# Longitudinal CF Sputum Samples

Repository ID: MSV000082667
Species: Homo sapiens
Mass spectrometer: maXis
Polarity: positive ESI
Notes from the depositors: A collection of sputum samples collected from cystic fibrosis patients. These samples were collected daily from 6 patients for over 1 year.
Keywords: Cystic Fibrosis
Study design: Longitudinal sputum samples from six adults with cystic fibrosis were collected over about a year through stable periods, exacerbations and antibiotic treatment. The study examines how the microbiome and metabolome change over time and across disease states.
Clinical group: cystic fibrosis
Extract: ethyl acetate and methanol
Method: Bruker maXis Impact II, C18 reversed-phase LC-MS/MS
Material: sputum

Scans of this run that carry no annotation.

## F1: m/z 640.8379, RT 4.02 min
86.097 16
169.093 9
187.107 11
213.166 8
215.139 15
229.157 17
261.132 9
263.137 100
264.141 9
323.168 9
510.265 8
586.314 12
632.004 8
638.047 9

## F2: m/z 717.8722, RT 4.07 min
215.139 14
235.121 9
261.164 8
263.137 100
264.143 16
302.119 9
402.143 7
425.736 10
572.297 8
581.308 8
585.304 10
586.302 13
656.328 11
707.988 8

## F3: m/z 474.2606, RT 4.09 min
104.053 33
130.085 36
136.074 34
147.110 65
169.133 28
197.124 21
217.135 21
251.100 46
253.165 49
278.153 100
292.194 23
391.239 35
400.188 23
469.797 21

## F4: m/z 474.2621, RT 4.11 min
86.097 37
136.074 100
147.111 79
169.135 57
201.126 48
229.116 47
235.118 35
253.167 90
270.195 51
278.157 79
279.097 34
279.154 37
383.278 34
391.238 53

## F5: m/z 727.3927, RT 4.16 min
187.145 100
203.082 10
215.137 79
242.154 10
263.135 9
264.144 9
316.150 16
330.162 24
489.263 14
539.264 12
587.334 20
592.860 12
724.425 12
727.402 47

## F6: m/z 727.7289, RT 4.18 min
120.079 4
136.074 3
187.143 100
188.145 8
215.137 30
216.139 7
330.164 15
377.148 8
436.771 6
591.278 3
657.369 4
657.883 4
721.723 6
727.729 39

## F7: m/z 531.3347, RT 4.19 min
86.095 16
129.101 26
171.111 13
187.142 100
199.177 13
215.139 30
227.171 26
240.129 16
268.126 18
285.159 13
361.254 15
369.218 21
498.327 13
499.324 15

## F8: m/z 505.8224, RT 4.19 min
129.100 46
185.089 15
187.142 100
199.178 23
201.123 14
215.139 21
226.146 15
229.116 22
260.205 18
270.145 18
283.171 22
441.275 15
478.313 21
497.326 24

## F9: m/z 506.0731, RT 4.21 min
129.102 25
181.098 14
187.143 100
188.147 15
199.179 29
215.137 12
226.156 13
227.174 24
260.195 25
369.213 17
382.243 21
389.236 13
482.269 14
495.327 16

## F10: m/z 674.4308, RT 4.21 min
118.084 16
129.109 14
187.142 72
215.139 100
260.195 23
302.181 22
429.246 13
572.039 16
573.711 14
574.035 33
596.711 16
603.070 13
603.379 18
674.433 14

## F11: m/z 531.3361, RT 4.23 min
86.097 11
129.101 19
157.098 13
173.128 10
187.144 100
188.154 11
199.182 17
215.138 12
226.155 20
268.129 12
270.147 10
302.170 10
361.240 10
456.244 13

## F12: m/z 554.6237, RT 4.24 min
110.072 14
120.079 38
165.101 58
201.121 16
202.080 19
229.153 31
230.075 50
230.152 14
248.138 15
276.133 100
277.132 35
279.166 35
389.218 47
522.295 14

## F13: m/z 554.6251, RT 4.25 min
86.095 9
120.080 45
165.102 31
166.092 15
202.085 11
227.181 10
229.156 10
230.076 22
242.088 9
259.107 24
276.131 100
279.172 21
389.219 28
390.219 13

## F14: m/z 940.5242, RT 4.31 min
80.047 10
127.056 11
229.154 15
274.156 10
292.102 19
539.337 10
697.306 10
872.826 14
886.357 14
894.876 10
908.975 11
927.927 20
934.826 10
940.514 100

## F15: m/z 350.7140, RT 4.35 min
86.095 9
106.064 37
114.036 52
146.059 9
160.041 100
161.044 10
173.068 9
201.065 18
201.123 74
202.125 9
213.065 8
229.118 29
259.072 13
305.093 8

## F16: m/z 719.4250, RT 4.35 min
246.092 66
341.216 31
345.155 31
359.169 67
440.285 36
444.261 26
458.248 26
472.259 100
473.288 24
554.298 43
571.323 82
572.312 25
600.343 25
719.419 82

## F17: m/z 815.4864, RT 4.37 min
120.081 21
200.138 40
228.131 53
341.215 71
344.178 33
424.254 38
442.273 28
475.279 22
553.299 100
571.307 65
656.395 21
684.393 51
685.391 23
815.477 54

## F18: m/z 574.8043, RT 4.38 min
165.094 4
197.125 7
314.154 5
381.164 5
397.252 6
401.716 6
500.728 4
525.278 13
525.769 9
526.264 5
545.288 6
558.362 4
560.297 9
574.805 100

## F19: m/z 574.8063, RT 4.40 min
173.126 6
352.202 8
379.237 7
390.188 8
397.247 16
434.091 7
462.731 9
491.586 7
525.273 15
525.766 12
537.280 6
556.825 9
560.786 6
574.805 100

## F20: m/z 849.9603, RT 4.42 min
249.123 18
429.181 7
558.219 7
574.289 32
575.282 14
671.294 9
690.368 8
790.910 11
790.976 8
791.435 11
815.487 9
840.461 6
847.127 7
849.961 100

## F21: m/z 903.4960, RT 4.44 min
229.154 10
247.127 10
342.203 21
477.266 31
489.263 11
560.346 10
588.346 34
589.346 13
590.355 14
685.385 10
711.903 10
771.203 9
901.472 10
903.498 100

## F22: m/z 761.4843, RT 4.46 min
187.143 48
215.138 31
302.165 13
303.176 10
513.333 16
514.334 14
588.873 10
610.905 31
611.397 13
611.891 12
626.420 10
654.419 17
654.913 22
761.483 100

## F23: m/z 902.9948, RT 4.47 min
342.199 16
441.272 38
477.265 27
478.273 12
588.337 52
590.344 8
761.694 10
778.122 10
780.485 9
840.450 9
882.303 9
884.876 8
901.231 10
902.995 100

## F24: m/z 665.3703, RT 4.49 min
86.098 12
173.126 100
174.129 17
201.122 37
215.140 11
260.196 11
288.152 23
428.280 28
457.744 14
589.294 11
591.340 23
645.336 21
659.356 14
665.374 18

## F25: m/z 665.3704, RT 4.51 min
86.095 6
136.074 9
147.113 9
169.099 7
173.128 100
174.128 7
201.122 38
260.194 12
288.152 7
428.285 27
429.289 13
588.796 7
591.348 30
645.337 11

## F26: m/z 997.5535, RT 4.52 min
129.056 12
138.054 13
274.101 15
275.093 12
292.112 14
313.180 14
358.196 13
366.142 15
367.138 14
644.196 17
915.947 13
994.798 17
995.456 17
997.543 100

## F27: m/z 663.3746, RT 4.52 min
86.092 6
173.128 100
174.132 13
201.122 44
263.106 7
288.154 8
428.286 35
429.284 8
442.265 14
587.315 6
588.793 17
591.347 34
592.351 17
659.358 10

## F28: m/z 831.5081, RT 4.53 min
187.147 25
215.104 12
215.138 53
302.169 30
465.259 12
643.294 10
730.785 14
742.433 10
746.347 9
760.133 10
761.140 14
826.245 17
828.395 15
831.512 100

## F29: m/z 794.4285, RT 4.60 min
136.076 27
407.736 26
488.236 26
489.260 55
645.358 41
646.341 40
658.256 25
701.874 53
702.385 100
702.884 29
704.367 25
718.400 22
775.399 23
783.410 31

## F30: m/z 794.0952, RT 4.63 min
86.096 24
136.074 78
233.150 20
407.736 100
408.241 27
489.269 62
533.287 23
588.793 42
645.336 32
645.842 67
701.875 63
702.386 32
783.414 47
783.909 45

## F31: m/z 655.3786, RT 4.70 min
212.101 66
246.090 65
280.163 22
325.183 34
359.174 67
360.174 23
425.232 25
440.283 41
442.268 100
443.262 31
458.245 32
472.256 58
543.334 43
571.320 78

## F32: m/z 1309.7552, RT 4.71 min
279.122 8
292.097 11
298.174 8
544.334 8
739.426 38
740.435 23
752.415 9
869.500 8
982.464 9
1110.112 10
1118.384 9
1172.749 11
1306.672 8
1309.756 100

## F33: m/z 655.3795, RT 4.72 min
212.102 38
246.090 55
325.190 23
359.173 100
360.179 25
440.284 32
442.267 74
458.244 29
472.256 64
509.266 25
554.297 26
571.328 73
572.332 27
622.365 21

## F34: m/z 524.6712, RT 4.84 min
106.064 43
114.037 8
160.041 100
161.045 13
191.079 12
201.063 9
208.103 13
278.128 8
309.130 8
310.185 8
333.087 46
334.093 7
335.092 8
438.172 19

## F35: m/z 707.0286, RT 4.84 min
184.075 14
218.100 10
229.152 100
230.159 23
246.088 29
261.141 10
345.157 32
581.944 14
602.846 10
637.834 11
651.334 10
652.982 12
698.348 18
704.167 9

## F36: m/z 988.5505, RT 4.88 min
138.055 17
185.060 11
204.097 11
230.163 9
274.096 13
292.103 12
300.195 11
362.179 9
366.143 19
813.753 9
880.971 10
974.730 10
985.550 12
988.538 100

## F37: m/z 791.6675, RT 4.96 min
102.058 15
184.072 16
260.075 11
352.277 11
410.180 15
548.798 10
559.294 10
603.549 22
605.546 100
606.550 17
607.556 14
773.719 12
787.189 11
791.672 20

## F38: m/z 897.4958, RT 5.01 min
106.048 21
221.073 30
277.158 12
490.272 15
575.343 30
645.336 13
646.365 16
701.882 31
703.397 100
704.405 27
727.374 12
783.411 16
783.914 24
830.440 13

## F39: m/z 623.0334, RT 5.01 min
84.085 19
202.080 28
243.111 16
253.064 15
333.947 20
413.964 22
455.973 24
473.234 15
475.987 27
477.986 39
540.007 95
558.031 37
618.827 18
623.031 100

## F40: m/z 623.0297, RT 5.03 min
129.101 11
215.138 10
250.124 10
285.166 15
320.109 11
331.955 10
393.973 17
415.967 15
456.011 14
477.977 18
488.206 11
539.999 57
558.024 18
623.033 100

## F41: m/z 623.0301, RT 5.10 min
102.059 11
201.121 12
331.957 16
350.675 12
393.976 17
415.971 14
457.986 10
477.983 36
488.946 10
512.738 11
540.004 49
558.014 10
577.807 11
623.024 100

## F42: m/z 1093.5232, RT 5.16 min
129.051 10
247.105 8
373.194 8
656.345 10
658.272 9
776.273 8
902.670 9
930.031 10
932.148 9
999.838 10
1020.742 12
1043.307 8
1048.517 8
1093.519 100

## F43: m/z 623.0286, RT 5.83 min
85.030 14
170.040 15
272.943 17
331.953 13
354.948 16
380.044 14
393.964 21
400.674 14
409.057 14
455.990 25
533.059 16
540.004 100
558.048 20
623.031 96

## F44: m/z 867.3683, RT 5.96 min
168.070 8
437.203 8
451.221 8
453.164 100
454.170 60
455.162 26
518.778 8
539.976 9
544.636 11
549.391 8
605.546 19
607.635 8
739.518 10
784.413 8

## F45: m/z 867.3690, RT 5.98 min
213.175 8
229.152 12
244.275 8
327.170 7
343.885 8
444.845 9
453.166 100
454.170 56
455.165 13
603.528 9
605.548 23
606.567 7
607.566 8
774.903 8

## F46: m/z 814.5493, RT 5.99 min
82.948 13
106.048 12
184.073 100
207.997 94
264.265 21
402.201 12
437.192 11
628.541 20
629.547 72
630.553 30
631.576 20
633.496 12
673.655 12
812.531 28

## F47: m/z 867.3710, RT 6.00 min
204.083 9
215.156 9
353.196 9
437.185 9
453.164 100
454.166 15
454.230 10
455.171 17
457.309 9
569.324 8
603.522 11
605.547 21
759.744 10
768.785 11

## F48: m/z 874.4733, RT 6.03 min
101.069 24
187.143 37
215.139 30
306.148 25
343.196 100
344.199 25
462.243 58
790.099 36
790.430 30
793.441 31
801.418 24
834.111 24
872.464 32
872.807 28

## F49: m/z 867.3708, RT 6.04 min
437.180 2
453.166 100
454.170 25
455.162 14
456.173 4
605.549 3
606.544 2

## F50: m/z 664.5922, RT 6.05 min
187.145 30
203.100 7
338.217 8
388.714 8
437.190 100
438.198 12
454.341 7
469.304 7
549.266 8
567.780 7
573.096 7
576.346 8
606.803 11
635.107 8

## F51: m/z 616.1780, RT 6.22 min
184.001 8
240.129 20
268.268 7
321.124 10
370.257 9
457.230 7
487.223 7
492.262 7
545.699 7
557.164 44
558.170 15
567.232 9
614.205 9
616.171 100

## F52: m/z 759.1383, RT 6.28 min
136.106 11
184.072 100
187.143 60
209.082 12
215.137 44
232.165 15
283.124 29
343.194 24
344.200 11
447.191 12
577.517 25
580.010 12
701.858 18
702.616 14

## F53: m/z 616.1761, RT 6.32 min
129.104 7
193.108 6
282.272 5
298.969 5
337.106 6
434.877 5
466.914 6
522.777 5
524.768 6
557.166 28
558.170 15
565.170 5
614.194 16
616.175 100

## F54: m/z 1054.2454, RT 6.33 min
237.111 7
249.055 7
358.172 100
359.165 14
471.256 17
472.252 10
536.039 7
780.904 10
833.850 12
936.268 11
943.243 7
943.614 7
1045.795 9
1054.238 16

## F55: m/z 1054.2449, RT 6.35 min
174.084 4
261.121 6
313.147 4
315.153 6
358.171 100
359.174 17
360.171 6
471.255 15
784.891 4
838.801 4
849.446 4
1025.517 4
1048.212 5
1054.242 9

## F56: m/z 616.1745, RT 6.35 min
173.110 5
182.137 5
199.082 4
213.009 5
277.119 4
301.091 5
314.102 6
342.011 5
458.980 5
485.733 5
557.166 57
558.167 9
614.198 5
616.177 100

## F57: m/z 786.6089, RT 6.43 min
109.100 5
111.118 7
135.115 7
184.072 87
263.242 4
267.269 7
339.288 6
341.303 7
352.282 9
421.272 8
603.535 49
604.537 15
605.548 100
606.550 8

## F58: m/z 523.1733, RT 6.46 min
104.105 16
124.997 5
163.013 4
184.072 100
185.075 11
186.076 5
199.038 5
337.273 9
457.180 10
481.233 6
502.327 6
503.161 9
520.338 14
523.171 16

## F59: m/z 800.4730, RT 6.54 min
184.074 4
252.266 3
282.278 100
283.280 16
300.287 16

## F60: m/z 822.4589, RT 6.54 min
104.053 5
184.071 21
264.291 4
313.110 4
321.233 4
322.269 100
323.275 18
324.277 4
331.166 5
465.756 5
481.191 6
652.933 6
742.476 5
755.465 4

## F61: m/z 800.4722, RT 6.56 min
184.074 3
252.264 6
282.278 100
283.281 19
300.289 10

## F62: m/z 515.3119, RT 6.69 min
104.107 33
105.111 4
146.982 5
313.272 6
359.178 5
459.245 100
460.247 7
478.329 11
485.777 8
486.278 4
515.309 15

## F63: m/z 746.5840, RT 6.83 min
86.094 9
184.073 100
185.077 7
185.148 7
186.076 7
340.288 7
356.202 6
387.291 8
407.164 6
421.206 6
603.520 7
604.529 6
605.552 25
606.547 11

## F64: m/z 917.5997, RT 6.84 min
104.105 10
266.285 11
284.295 6
339.287 37
438.296 52
439.309 7
462.294 25
463.302 6
480.307 69
481.314 15
482.268 9
482.361 100
483.361 30
484.366 6

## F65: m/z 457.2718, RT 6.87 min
120.965 9
176.990 24
186.031 9
191.002 9
209.083 8
267.296 11
282.277 9
308.947 8
313.267 10
338.276 8
380.319 8
404.036 8
410.758 8
417.238 100

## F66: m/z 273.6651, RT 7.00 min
104.109 8
117.069 7
118.922 10
136.927 22
154.936 7
156.979 7
172.950 22
190.963 100
208.974 12
216.982 22
221.116 8
231.005 7
258.029 7
264.987 7

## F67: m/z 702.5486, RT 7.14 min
184.073 100
265.259 5
308.290 5
313.275 5
337.270 6
339.289 37
340.292 12
364.257 11
371.267 4
439.338 4
458.874 4
561.530 7
562.522 5
563.543 7

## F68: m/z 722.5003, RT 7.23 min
121.070 12
133.088 18
177.112 26
184.073 100
247.203 50
273.217 12
291.230 42
335.255 19
337.277 17
361.276 18
578.614 11
603.542 10
623.292 11
722.505 14

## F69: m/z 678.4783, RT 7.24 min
133.084 24
179.111 11
184.073 100
203.139 9
224.162 10
247.200 22
274.218 11
276.231 12
291.228 23
317.246 12
326.048 9
393.025 11
555.196 12
639.291 10

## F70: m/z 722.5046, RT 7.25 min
133.085 18
165.090 7
173.096 8
177.109 23
184.072 100
203.179 11
247.202 25
253.142 8
269.220 7
279.272 8
291.229 43
361.273 13
705.481 13
720.591 8

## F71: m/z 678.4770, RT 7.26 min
130.072 9
133.086 8
165.089 10
177.111 10
184.072 100
184.099 13
221.139 8
247.204 19
264.264 10
291.228 32
313.266 8
337.098 10
365.272 10
623.315 9

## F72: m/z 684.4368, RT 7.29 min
123.042 13
184.067 24
203.112 11
209.052 11
242.208 12
272.993 13
279.112 11
326.249 12
388.195 11
518.110 12
561.173 10
604.556 13
639.265 12
684.437 100

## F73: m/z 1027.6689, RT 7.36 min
104.108 17
184.077 4
206.082 4
282.184 4
307.194 4
487.282 7
506.358 4
520.504 4
524.370 11
525.380 4
546.351 100
547.359 27
704.585 4
874.203 4

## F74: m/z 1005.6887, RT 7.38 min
104.105 19
184.078 9
263.185 4
292.121 4
308.977 4
341.299 4
441.227 4
506.357 6
524.370 100
525.374 24
526.376 5
546.335 4
852.460 3
879.148 4

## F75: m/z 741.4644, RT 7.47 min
137.132 9
175.145 8
184.074 100
233.161 8
252.097 9
279.168 59
306.289 9
349.285 8
424.201 11
445.234 9
501.137 8
601.516 28
603.533 37
627.323 8

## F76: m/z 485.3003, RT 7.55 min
176.992 11
190.966 2
194.982 3
195.003 3
294.313 6
312.324 5
341.301 8
365.302 3
382.987 2
427.254 6
445.268 100
446.272 4
448.238 3
479.247 7

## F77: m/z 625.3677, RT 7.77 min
140.064 11
168.059 17
184.071 19
195.113 10
252.272 10
264.265 26
265.266 18
274.088 16
318.863 10
502.484 13
622.024 100
622.467 12
623.030 24
623.079 16

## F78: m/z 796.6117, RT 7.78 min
138.057 3
151.145 3
184.072 100
185.073 6
204.084 4
457.229 4
605.571 6
606.541 6
607.558 11
655.540 4
735.513 4
736.532 3
794.610 4
796.618 5

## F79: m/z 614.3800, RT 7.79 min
126.054 13
138.054 100
168.065 72
186.075 55
204.086 70
205.085 12
264.265 100
265.271 27
282.278 19
366.137 24
502.496 17
520.504 60
521.512 24
522.515 11

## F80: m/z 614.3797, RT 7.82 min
138.054 100
144.064 13
168.065 55
186.075 32
204.085 40
264.267 85
265.273 19
366.136 20
502.494 16
503.499 10
504.508 10
505.519 8
520.506 69
521.508 29

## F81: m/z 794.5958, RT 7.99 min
95.086 5
184.073 100
185.075 9
265.247 4
266.261 4
267.267 8
269.271 5
339.288 8
341.298 6
352.281 8
520.504 4
605.548 97
606.552 80
607.552 25

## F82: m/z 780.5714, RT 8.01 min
95.084 4
184.074 100
337.271 10
339.289 14
361.275 5
363.276 4
389.302 7
575.492 5
597.487 5
598.474 4
599.493 9
639.579 6
721.477 5
723.487 8

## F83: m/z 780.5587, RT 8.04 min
146.979 10
184.073 100
337.271 10
338.275 10
339.289 8
387.291 9
389.307 6
393.313 5
592.541 5
599.493 8
605.555 5
723.492 7
735.524 6
780.548 12

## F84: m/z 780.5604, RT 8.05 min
123.043 4
135.111 4
146.981 10
184.072 100
186.076 4
337.276 12
339.289 9
363.286 5
387.285 10
389.302 7
599.500 9
636.740 4
723.490 8
765.421 4

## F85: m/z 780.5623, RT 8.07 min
120.082 10
131.087 7
184.073 100
185.075 10
337.277 17
363.288 8
387.287 19
389.310 8
390.301 7
577.501 9
597.470 7
599.497 13
633.358 6
780.554 11

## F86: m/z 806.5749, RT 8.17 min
146.986 17
184.073 100
264.267 5
337.273 6
361.265 6
603.537 9
605.542 8
606.565 5
625.492 5
627.524 5
747.501 5
749.513 8
751.518 15
806.565 8

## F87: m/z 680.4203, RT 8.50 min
184.074 35
185.075 4
328.105 3
495.265 5
495.397 2
495.427 2
496.274 4
529.309 3
551.328 5
607.397 7
664.446 3
677.398 4
678.417 3
680.420 100

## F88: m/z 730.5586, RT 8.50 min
184.073 100
185.075 4
337.271 10
338.276 4
339.288 10
340.289 3
390.274 2
392.292 3
587.542 2
589.552 3

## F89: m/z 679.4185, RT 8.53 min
175.007 6
184.073 100
185.077 9
191.039 9
325.212 11
495.259 16
495.397 9
496.268 6
538.529 7
551.330 25
607.397 13
663.459 11
677.396 7
679.419 77

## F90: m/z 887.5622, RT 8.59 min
95.093 9
171.112 9
184.071 81
185.078 10
283.018 13
341.309 30
342.306 12
463.315 11
627.534 100
628.532 29
629.552 58
630.555 11
631.574 12
887.556 13

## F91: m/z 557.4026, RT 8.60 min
181.084 7
183.061 6
227.091 7
287.114 5
299.067 6
327.172 8
345.209 6
354.343 5
389.318 6
527.432 6
539.415 19
540.387 10
553.356 5
557.402 100
